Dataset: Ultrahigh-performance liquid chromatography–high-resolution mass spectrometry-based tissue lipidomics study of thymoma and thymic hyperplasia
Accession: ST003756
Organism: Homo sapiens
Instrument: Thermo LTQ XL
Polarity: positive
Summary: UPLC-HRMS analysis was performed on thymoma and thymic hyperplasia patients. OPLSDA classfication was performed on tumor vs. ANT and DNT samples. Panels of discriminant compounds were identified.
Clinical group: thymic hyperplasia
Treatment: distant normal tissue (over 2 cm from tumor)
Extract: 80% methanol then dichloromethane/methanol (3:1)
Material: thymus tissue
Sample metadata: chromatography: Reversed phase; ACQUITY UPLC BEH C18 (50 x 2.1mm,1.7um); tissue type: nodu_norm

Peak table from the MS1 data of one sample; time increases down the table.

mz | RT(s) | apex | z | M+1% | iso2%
342.373 | 51 | 4.4e4 | - | - | -
523.244 | 51 | 2.8e4 | - | - | -
688.518 | 51 | 2.5e4 | 1 | 34 | -
353.121 | 51 | 2.2e4 | - | - | -
410.347 | 51 | 1.8e4 | - | - | -
442.352 | 51 | 1.7e4 | - | - | -
635.157 | 51 | 1.5e4 | - | - | -
604.440 | 51 | 1.3e4 | - | - | -
783.562 | 51 | 1.2e4 | - | - | -
683.628 | 51 | 1.2e4 | - | - | -
717.522 | 51 | 1.2e4 | - | - | -
754.540 | 51 | 1.1e4 | - | - | -
659.480 | 51 | 1.1e4 | - | - | -
443.395 | 51 | 9.2e3 | - | - | -
789.667 | 51 | 9.1e3 | - | - | -
550.446 | 52 | 6.9e4 | - | - | -
530.347 | 52 | 5.3e4 | 1 | 26 | -
576.331 | 52 | 4.8e4 | - | - | -
644.493 | 52 | 3.1e4 | 1 | 37 | -
370.295 | 52 | 2.4e4 | - | - | -
524.297 | 52 | 2.3e4 | - | - | -
546.354 | 52 | 1.9e4 | - | - | -
366.321 | 52 | 1.5e4 | - | - | -
342.337 | 52 | 1.4e4 | - | - | -
480.156 | 52 | 1.3e4 | - | - | -
384.338 | 52 | 1.1e4 | - | - | -
695.508 | 52 | 9.4e3 | - | - | -
221.060 | 52 | 8.7e3 | - | - | -
286.311 | 53 | 4.3e4 | - | - | -
600.467 | 53 | 4.0e4 | 1 | 34 | -
926.640 | 53 | 2.0e4 | 1 | 58 | -
322.295 | 53 | 1.3e4 | - | - | -
531.274 | 53 | 1.2e4 | - | - | -
368.352 | 53 | 1.1e4 | - | - | -
761.547 | 53 | 9.6e3 | - | - | -
252.233 | 53 | 8.9e3 | - | - | -
556.441 | 54 | 6.1e4 | 1 | 17 | -
512.415 | 54 | 6.1e4 | - | - | -
326.306 | 54 | 3.7e4 | - | - | -
390.276 | 54 | 3.0e4 | - | - | -
158.165 | 54 | 2.4e4 | - | - | -
103.131 | 54 | 1.9e4 | - | - | -
312.326 | 54 | 1.7e4 | - | - | -
674.461 | 54 | 1.7e4 | 1 | 46 | -
625.623 | 54 | 1.6e4 | - | - | -
452.372 | 54 | 1.6e4 | - | - | -
526.409 | 54 | 9.0e3 | - | - | -
374.303 | 55 | 7.9e4 | 1 | 18 | -
468.389 | 55 | 7.4e4 | 1 | 16 | -
424.363 | 55 | 5.9e4 | 1 | 16 | -
583.413 | 55 | 2.4e4 | 1 | 56 | -
614.482 | 55 | 1.8e4 | 1 | 32 | -
518.320 | 55 | 1.4e4 | - | - | -
228.233 | 55 | 1.3e4 | - | - | -
696.011 | 55 | 1.1e4 | - | - | -
444.368 | 55 | 1.0e4 | - | - | -
530.322 | 55 | 9.5e3 | - | - | -
295.275 | 55 | 9.0e3 | - | - | -
380.337 | 56 | 6.6e4 | 1 | 15 | -
570.457 | 56 | 2.6e4 | 1 | 34 | -
314.269 | 56 | 1.1e4 | - | - | -
658.510 | 56 | 1.1e4 | - | - | -
436.341 | 56 | 9.6e3 | - | - | -
328.357 | 56 | 7.9e3 | - | - | -
599.408 | 56 | 7.8e3 | - | - | -
454.293 | 57 | 7.8e4 | 1 | 14 | -
232.207 | 57 | 7.6e4 | - | - | -
254.248 | 57 | 5.0e4 | - | - | -
534.451 | 57 | 3.8e4 | 1 | 30 | -
508.435 | 57 | 3.4e4 | 1 | 32 | -
526.430 | 57 | 3.2e4 | 1 | 24 | -
533.502 | 57 | 1.8e4 | - | - | -
299.306 | 57 | 1.6e4 | - | - | -
478.327 | 57 | 8.0e3 | - | - | -
256.300 | 58 | 5.6e4 | 1 | 13 | -
268.300 | 58 | 4.6e4 | - | - | -
256.264 | 58 | 4.4e4 | 1 | 17 | -
482.404 | 58 | 4.0e4 | 1 | 27 | -
284.295 | 58 | 2.1e4 | - | - | -
384.359 | 58 | 1.8e4 | - | - | -
446.419 | 58 | 1.5e4 | - | - | -
548.369 | 58 | 1.4e4 | - | - | -
501.333 | 58 | 1.2e4 | 1 | 48 | -
115.123 | 58 | 1.1e4 | - | - | -
242.248 | 58 | 1.0e4 | - | - | -
508.302 | 58 | 9.8e3 | - | - | -
324.363 | 58 | 8.9e3 | - | - | -
445.367 | 59 | 6.8e4 | 1 | 21 | -
485.359 | 59 | 5.5e4 | 1 | 23 | -
427.357 | 59 | 4.3e4 | 1 | 25 | -
438.378 | 59 | 3.8e4 | 1 | 24 | -
316.231 | 59 | 3.3e4 | - | - | -
920.484 | 59 | 2.1e4 | 1 | 41 | -
490.458 | 59 | 1.3e4 | - | - | -
275.259 | 59 | 9.4e3 | - | - | -
615.451 | 59 | 8.9e3 | - | - | -
358.379 | 59 | 8.4e3 | - | - | -
394.352 | 60 | 4.4e4 | 1 | 19 | -
533.431 | 60 | 2.7e4 | 1 | 30 | -
292.285 | 60 | 2.6e4 | - | - | -
601.334 | 60 | 1.8e4 | - | - | -
173.107 | 60 | 1.8e4 | - | - | -
328.321 | 60 | 1.8e4 | 1 | 18 | -
583.323 | 60 | 1.6e4 | 1 | 23 | -
468.325 | 60 | 9.1e3 | - | - | -
302.246 | 60 | 8.2e4 | 1 | 10 | -
617.597 | 60 | 2.7e4 | 1 | 49 | -
386.353 | 60 | 2.7e4 | - | - | -
618.360 | 60 | 1.9e4 | - | - | -
456.289 | 60 | 1.4e4 | - | - | -
318.220 | 60 | 1.4e4 | - | - | -
263.237 | 60 | 1.3e4 | - | - | -
554.175 | 60 | 9.3e3 | - | - | -
526.313 | 61 | 4.5e4 | 1 | 28 | -
351.323 | 61 | 1.6e4 | - | - | -
506.359 | 61 | 1.2e4 | 1 | 36 | -
510.354 | 61 | 1.2e4 | - | - | -
672.524 | 61 | 1.2e4 | - | - | -
650.439 | 61 | 8.9e3 | - | - | -
377.212 | 62 | 8.3e4 | 1 | 14 | 8
350.327 | 62 | 4.6e4 | 1 | 13 | -
376.319 | 62 | 4.2e4 | 1 | 15 | -
232.173 | 62 | 4.2e4 | - | - | -
314.342 | 62 | 2.5e4 | - | - | -
408.293 | 62 | 1.7e4 | 1 | 37 | -
370.368 | 62 | 1.3e4 | - | - | -
306.300 | 62 | 1.3e4 | - | - | -
716.550 | 62 | 8.1e3 | - | - | -
464.313 | 63 | 7.9e4 | 1 | 13 | -
298.347 | 63 | 7.7e4 | - | - | -
399.394 | 63 | 5.4e4 | 1 | 15 | -
482.360 | 63 | 4.9e4 | 1 | 23 | -
270.280 | 63 | 2.9e4 | - | - | -
382.331 | 63 | 1.7e4 | - | - | -
364.216 | 63 | 1.6e4 | - | - | -
628.498 | 63 | 1.4e4 | - | - | -
380.352 | 63 | 1.2e4 | - | - | -
325.322 | 63 | 1.1e4 | - | - | -
711.503 | 63 | 1.1e4 | 2 | 117 | -
898.601 | 63 | 9.2e3 | 2 | 89 | -
600.415 | 63 | 8.7e3 | - | - | -
920.614 | 63 | 8.2e3 | 2 | 85 | -
755.528 | 63 | 7.8e3 | - | - | -
284.332 | 64 | 8.2e4 | 1 | 14 | -
186.044 | 64 | 6.2e4 | - | - | -
113.107 | 64 | 2.4e4 | - | - | -
508.375 | 64 | 2.2e4 | 1 | 37 | -
584.472 | 64 | 2.2e4 | 1 | 25 | -
496.420 | 64 | 2.0e4 | 1 | 26 | -
667.480 | 64 | 1.9e4 | 2 | 60 | -
645.465 | 64 | 1.9e4 | 2 | 55 | -
125.986 | 64 | 1.7e4 | - | - | -
689.491 | 64 | 1.6e4 | 2 | 64 | -
454.388 | 64 | 1.5e4 | 1 | 37 | -
876.586 | 64 | 1.2e4 | 2 | 119 | -
854.573 | 64 | 1.0e4 | 1 | 72 | -
311.014 | 65 | 4.5e4 | - | - | -
170.066 | 65 | 3.0e4 | - | - | -
540.446 | 65 | 2.3e4 | 1 | 28 | -
250.956 | 65 | 2.0e4 | - | - | -
452.394 | 65 | 1.8e4 | - | - | -
269.227 | 65 | 1.8e4 | - | - | -
623.452 | 65 | 1.5e4 | 2 | 66 | -
535.519 | 66 | 4.9e4 | - | - | -
511.519 | 66 | 4.0e4 | - | - | -
601.438 | 66 | 1.3e4 | 2 | 48 | -
832.561 | 66 | 9.1e3 | 2 | 96 | -
568.427 | 68 | 3.8e4 | 1 | 55 | -
330.246 | 68 | 3.0e4 | - | - | -
273.291 | 68 | 1.8e4 | - | - | -
579.424 | 68 | 8.4e3 | 2 | 97 | -
282.271 | 69 | 3.6e4 | 1 | 21 | -
327.337 | 69 | 2.9e4 | 1 | 14 | -
282.290 | 69 | 2.3e4 | - | - | -
584.422 | 69 | 2.0e4 | 1 | 43 | 19
408.368 | 69 | 1.8e4 | - | - | -
258.280 | 69 | 1.6e4 | - | - | -
356.388 | 69 | 1.3e4 | - | - | -
444.361 | 69 | 1.1e4 | - | - | -
532.226 | 69 | 9.7e3 | - | - | -
452.313 | 69 | 9.2e3 | - | - | -
282.262 | 69 | 9.0e3 | - | - | -
767.685 | 69 | 8.9e3 | 1 | 78 | -
651.524 | 69 | 7.8e3 | - | - | -
105.042 | 70 | 7.9e4 | - | - | -
623.529 | 70 | 4.1e4 | 1 | 34 | -
665.576 | 70 | 2.7e4 | 1 | 50 | -
928.774 | 70 | 1.7e4 | 1 | 59 | -
200.143 | 70 | 1.5e4 | - | - | -
723.159 | 70 | 1.3e4 | 2 | 108 | -
563.601 | 70 | 1.1e4 | - | - | -
918.745 | 70 | 9.8e3 | 1 | 62 | -
444.366 | 70 | 9.1e3 | - | - | -
366.232 | 71 | 5.7e4 | 1 | 14 | -
320.235 | 71 | 2.6e4 | 1 | 17 | -
549.409 | 71 | 1.9e4 | 1 | 35 | -
631.525 | 71 | 1.6e4 | 1 | 54 | -
288.287 | 71 | 9.8e3 | - | - | -
524.391 | 71 | 8.3e3 | - | - | -
647.502 | 72 | 3.8e4 | 1 | 36 | -
